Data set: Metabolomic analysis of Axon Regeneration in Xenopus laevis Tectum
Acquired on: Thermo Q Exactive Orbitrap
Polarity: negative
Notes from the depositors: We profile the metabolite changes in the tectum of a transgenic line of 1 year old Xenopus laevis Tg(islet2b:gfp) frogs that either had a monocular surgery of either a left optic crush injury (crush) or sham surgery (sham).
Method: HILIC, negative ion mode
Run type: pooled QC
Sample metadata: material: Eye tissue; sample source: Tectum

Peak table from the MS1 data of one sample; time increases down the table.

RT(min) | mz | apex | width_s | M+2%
11.91 | 258.916 | 8.8e4 | 6 | -
11.91 | 194.924 | 5.4e4 | 6 | -
11.91 | 334.902 | 5.0e4 | 13 | -
11.93 | 106.040 | 9.4e5 | 4 | -
11.93 | 206.944 | 2.3e5 | 7 | -
11.93 | 109.040 | 1.4e5 | 8 | -
11.93 | 103.919 | 1.3e5 | 18 | -
11.93 | 220.960 | 1.3e5 | 10 | -
11.93 | 350.875 | 1.3e5 | 6 | -
11.93 | 157.862 | 1.2e5 | 7 | -
11.93 | 102.948 | 1.1e5 | 9 | -
11.93 | 107.024 | 7.4e4 | 8 | -
11.93 | 134.035 | 6.1e4 | 17 | -
11.93 | 93.008 | 5.5e4 | 18 | -
11.93 | 138.066 | 5.3e4 | 7 | -
11.93 | 99.019 | 5.2e4 | 13 | -
11.94 | 200.119 | 1.1e6 | 19 | -
11.94 | 185.865 | 1.8e5 | 18 | -
11.94 | 162.842 | 9.2e4 | 6 | -
11.94 | 84.008 | 5.5e4 | 10 | -
11.96 | 160.843 | 3.4e5 | 5 | -
11.96 | 172.090 | 2.0e5 | 6 | -
11.96 | 156.056 | 1.2e5 | 14 | -
11.98 | 186.103 | 8.7e5 | 14 | -
11.98 | 172.083 | 2.2e5 | 4 | -
12.00 | 116.927 | 1.2e6 | 4 | -
12.00 | 115.920 | 6.0e5 | 4 | -
12.00 | 259.816 | 4.9e5 | 8 | -
12.00 | 105.045 | 1.2e5 | 7 | -
12.00 | 258.819 | 8.5e4 | 10 | -
12.00 | 213.879 | 5.4e4 | 5 | -
12.01 | 84.950 | 5.5e5 | 19 | -
12.01 | 167.836 | 6.7e4 | 7 | -
12.03 | 158.846 | 1.2e6 | 8 | -
12.03 | 188.971 | 7.8e5 | 7 | -
12.03 | 206.944 | 2.0e5 | 5 | -
12.03 | 196.912 | 1.2e5 | 16 | -
12.05 | 105.018 | 1.1e6 | 20 | -
12.05 | 186.103 | 1.1e6 | 7 | -
12.05 | 172.091 | 3.2e5 | 28 | -
12.05 | 253.827 | 8.9e4 | 8 | -
12.07 | 106.040 | 4.7e5 | 7 | -
12.07 | 160.844 | 1.5e5 | 4 | -
12.07 | 441.682 | 1.4e5 | 10 | -
12.07 | 439.685 | 1.2e5 | 10 | -
12.07 | 437.688 | 5.9e4 | 5 | -
12.08 | 170.870 | 1.1e6 | 4 | -
12.08 | 184.886 | 7.7e5 | 4 | -
12.08 | 172.867 | 7.4e5 | 4 | -
12.08 | 138.859 | 6.6e5 | 4 | -
12.08 | 84.950 | 6.4e5 | 43 | -
12.08 | 186.883 | 5.0e5 | 4 | -
12.08 | 126.880 | 3.9e5 | 4 | -
12.08 | 135.970 | 2.6e5 | 15 | -
12.08 | 128.877 | 2.4e5 | 4 | -
12.08 | 135.075 | 1.8e5 | 6 | -
12.08 | 172.830 | 1.3e5 | 14 | -
12.08 | 174.864 | 1.2e5 | 7 | -
12.08 | 146.965 | 1.1e5 | 7 | -
12.08 | 197.889 | 1.1e5 | 4 | -
12.08 | 348.918 | 7.2e4 | 15 | -
12.08 | 211.905 | 7.0e4 | 8 | -
12.08 | 161.957 | 6.8e4 | 16 | -
12.08 | 174.828 | 6.1e4 | 13 | -
12.08 | 414.873 | 5.4e4 | 22 | -
12.08 | 182.891 | 5.0e4 | 10 | -
12.08 | 362.934 | 4.9e4 | 20 | -
12.12 | 102.956 | 1.0e5 | 6 | -
12.15 | 127.000 | 9.1e5 | 38 | -
12.15 | 172.867 | 3.9e5 | 8 | -
12.15 | 180.899 | 3.4e5 | 27 | -
12.15 | 141.867 | 3.0e5 | 7 | -
12.15 | 214.880 | 1.7e5 | 18 | -
12.15 | 286.948 | 1.5e5 | 9 | -
12.15 | 162.835 | 1.3e5 | 4 | -
12.15 | 220.853 | 1.1e5 | 4 | -
12.15 | 378.906 | 1.0e5 | 9 | -
12.15 | 206.789 | 7.8e4 | 5 | -
12.15 | 222.850 | 7.0e4 | 7 | -
12.17 | 136.861 | 9.1e5 | 5 | -
12.17 | 258.047 | 5.4e5 | 25 | -
12.17 | 161.842 | 4.3e5 | 21 | -
12.17 | 172.083 | 4.0e5 | 6 | -
12.17 | 105.959 | 3.8e5 | 8 | -
12.17 | 191.855 | 3.7e5 | 14 | -
12.17 | 172.084 | 3.5e5 | 6 | -
12.17 | 157.862 | 2.4e5 | 35 | -
12.17 | 135.970 | 2.2e5 | 8 | -
12.17 | 143.864 | 2.0e5 | 18 | -
12.17 | 156.056 | 1.9e5 | 9 | -
12.17 | 257.053 | 1.8e5 | 23 | -
12.17 | 170.833 | 1.6e5 | 7 | -
12.17 | 176.817 | 1.3e5 | 13 | -
12.17 | 167.931 | 1.1e5 | 13 | -
12.17 | 159.869 | 1.0e5 | 18 | -
12.17 | 210.824 | 9.4e4 | 25 | -
12.17 | 172.829 | 9.4e4 | 4 | -
12.17 | 208.826 | 8.9e4 | 22 | -
12.17 | 236.087 | 6.9e4 | 24 | -
12.17 | 216.877 | 6.2e4 | 19 | -
